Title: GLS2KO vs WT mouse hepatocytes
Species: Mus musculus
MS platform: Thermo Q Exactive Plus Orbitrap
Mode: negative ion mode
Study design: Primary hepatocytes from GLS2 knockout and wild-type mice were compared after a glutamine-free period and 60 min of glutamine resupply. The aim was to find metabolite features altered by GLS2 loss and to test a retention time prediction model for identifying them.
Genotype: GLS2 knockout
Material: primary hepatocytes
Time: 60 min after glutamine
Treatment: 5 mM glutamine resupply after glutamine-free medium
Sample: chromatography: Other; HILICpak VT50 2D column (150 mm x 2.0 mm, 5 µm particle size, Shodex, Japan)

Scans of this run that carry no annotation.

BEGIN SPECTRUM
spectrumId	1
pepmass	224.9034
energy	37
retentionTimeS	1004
mass | Rel. Int. %
126.905 | 100
END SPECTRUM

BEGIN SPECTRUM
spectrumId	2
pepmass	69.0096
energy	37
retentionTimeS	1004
mass | Rel. Int. %
69.009 | 100
END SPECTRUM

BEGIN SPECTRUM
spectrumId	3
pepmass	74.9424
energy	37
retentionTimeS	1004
mass | Rel. Int. %
74.945 | 8
72.993 | 100
END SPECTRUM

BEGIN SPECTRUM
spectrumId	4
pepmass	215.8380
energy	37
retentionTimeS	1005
mass | Rel. Int. %
215.838 | 100
126.905 | 45
85.965 | 2
80.025 | 2
END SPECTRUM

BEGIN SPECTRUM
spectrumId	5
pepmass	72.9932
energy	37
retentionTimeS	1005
mass | Rel. Int. %
72.993 | 100
59.886 | 61
END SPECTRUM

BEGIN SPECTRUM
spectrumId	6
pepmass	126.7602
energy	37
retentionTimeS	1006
mass | Rel. Int. %
126.905 | 100
END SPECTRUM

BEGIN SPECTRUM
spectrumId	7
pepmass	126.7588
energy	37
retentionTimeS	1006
mass | Rel. Int. %
126.905 | 100
END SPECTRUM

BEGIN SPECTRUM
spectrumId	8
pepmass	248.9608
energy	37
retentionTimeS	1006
mass | Rel. Int. %
126.905 | 10
112.986 | 29
98.949 | 100
END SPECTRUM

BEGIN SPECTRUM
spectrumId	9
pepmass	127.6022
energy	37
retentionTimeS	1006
mass | Rel. Int. %
128.035 | 17
126.905 | 100
END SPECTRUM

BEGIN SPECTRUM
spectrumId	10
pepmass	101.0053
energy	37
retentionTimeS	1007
mass | Rel. Int. %
101.005 | 23
84.951 | 100
END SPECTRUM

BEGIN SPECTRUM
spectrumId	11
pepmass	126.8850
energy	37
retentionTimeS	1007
mass | Rel. Int. %
127.049 | 1
126.905 | 100
END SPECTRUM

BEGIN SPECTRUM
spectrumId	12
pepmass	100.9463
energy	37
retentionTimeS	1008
mass | Rel. Int. %
100.946 | 100
84.951 | 5
71.650 | 1
END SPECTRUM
